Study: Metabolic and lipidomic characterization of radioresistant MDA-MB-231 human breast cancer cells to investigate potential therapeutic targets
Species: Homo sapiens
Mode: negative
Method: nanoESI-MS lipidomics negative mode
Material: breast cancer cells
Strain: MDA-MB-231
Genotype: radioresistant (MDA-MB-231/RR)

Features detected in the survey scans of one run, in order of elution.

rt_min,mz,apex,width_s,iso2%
0.82,593.4,5.7e3,1,-
0.82,511.0,5.4e3,5,-
0.82,550.3,4.3e3,3,-
0.82,1064.4,3.5e3,7,-
0.82,637.9,3.2e3,7,-
0.82,509.1,5.2e3,9,-
0.82,631.9,4.6e3,4,-
0.82,619.2,3.5e3,4,-
0.82,776.6,3.0e3,8,-
0.82,590.6,2.9e3,4,-
0.82,610.0,6.1e3,1,-
0.82,580.3,5.0e3,8,-
0.82,600.1,4.7e3,10,-
0.82,748.5,4.6e3,3,-
0.82,606.1,4.3e3,9,-
0.82,509.4,4.1e3,1,-
0.82,569.1,3.5e3,5,-
0.83,582.4,6.3e3,10,-
0.83,540.1,4.0e3,10,-
0.83,1040.5,3.8e3,10,-
0.83,1065.0,3.6e3,8,-
0.83,833.7,3.5e3,7,-
0.83,599.5,3.2e3,2,-
0.83,719.6,4.8e3,5,-
0.83,832.0,3.9e3,11,-
0.83,588.1,5.2e3,5,-
0.83,538.3,5.0e3,6,-
0.83,618.0,3.5e3,2,-
0.83,1058.3,2.9e3,1,-
0.83,536.0,6.6e3,6,-
0.83,615.2,3.8e3,3,-
0.83,1065.6,3.8e3,7,-
0.83,580.6,3.5e3,2,-
0.83,549.2,3.3e3,6,-
0.83,864.5,3.3e3,7,-
0.83,846.6,3.1e3,1,-
0.83,635.8,3.0e3,5,-
0.83,1087.2,3.7e3,3,-
0.83,1040.3,3.0e3,2,-
0.84,789.4,6.4e3,6,-
0.84,567.7,4.1e3,3,-
0.84,550.4,3.9e3,2,-
0.84,580.1,5.7e3,16,-
0.84,579.2,4.6e3,2,-
0.84,588.8,4.3e3,10,-
0.84,616.6,3.7e3,2,-
0.84,782.7,2.8e3,2,-
0.84,1041.6,4.7e3,6,-
0.84,863.8,4.1e3,3,-
0.84,606.1,4.0e3,4,-
0.84,618.1,3.6e3,7,-
0.84,539.6,3.4e3,3,-
0.84,655.1,2.8e3,8,-
0.84,590.1,5.6e3,11,-
0.84,557.0,5.5e3,6,-
0.84,617.0,4.9e3,14,-
0.84,577.2,4.3e3,4,-
0.84,750.5,3.8e3,10,-
0.84,618.3,3.8e3,1,-
0.85,559.8,5.8e3,12,-
0.85,607.3,4.6e3,2,-
0.85,597.2,4.3e3,5,-
0.85,567.3,4.2e3,2,-
0.85,805.8,4.1e3,19,-
0.85,1067.1,4.1e3,20,-
0.85,623.8,3.5e3,8,-
0.85,1039.1,3.0e3,10,-
0.85,883.6,2.9e3,3,-
0.85,625.2,2.9e3,8,-
0.85,835.6,4.4e3,9,-
0.85,818.4,5.9e3,4,-
0.85,760.8,5.6e3,7,-
0.85,719.6,5.1e3,2,-
0.85,764.5,4.2e3,5,-
0.85,744.6,3.6e3,12,-
0.85,640.9,3.1e3,9,-
0.85,836.2,3.0e3,2,-
0.85,811.1,2.9e3,3,-
0.85,507.2,2.8e3,2,-
0.85,558.6,6.6e3,6,-
0.85,606.4,6.2e3,5,-
0.85,593.6,5.7e3,1,-
0.85,614.1,5.4e3,8,-
0.85,1064.6,4.9e3,2,-
0.85,560.0,4.5e3,7,-
0.85,630.6,4.4e3,8,-
0.85,722.5,3.7e3,10,-
0.85,844.3,3.4e3,9,-
0.85,816.4,3.4e3,7,-
0.85,604.9,3.2e3,12,-
0.85,1061.5,3.0e3,8,-
0.85,1079.7,2.8e3,2,-
0.85,613.0,6.5e3,14,-
0.85,808.9,5.6e3,13,-
0.85,617.4,4.5e3,3,-
0.85,538.0,4.3e3,2,-
0.85,626.1,3.7e3,6,-
0.85,791.4,3.3e3,5,-
0.85,745.5,3.0e3,5,-
0.85,623.7,2.8e3,2,-
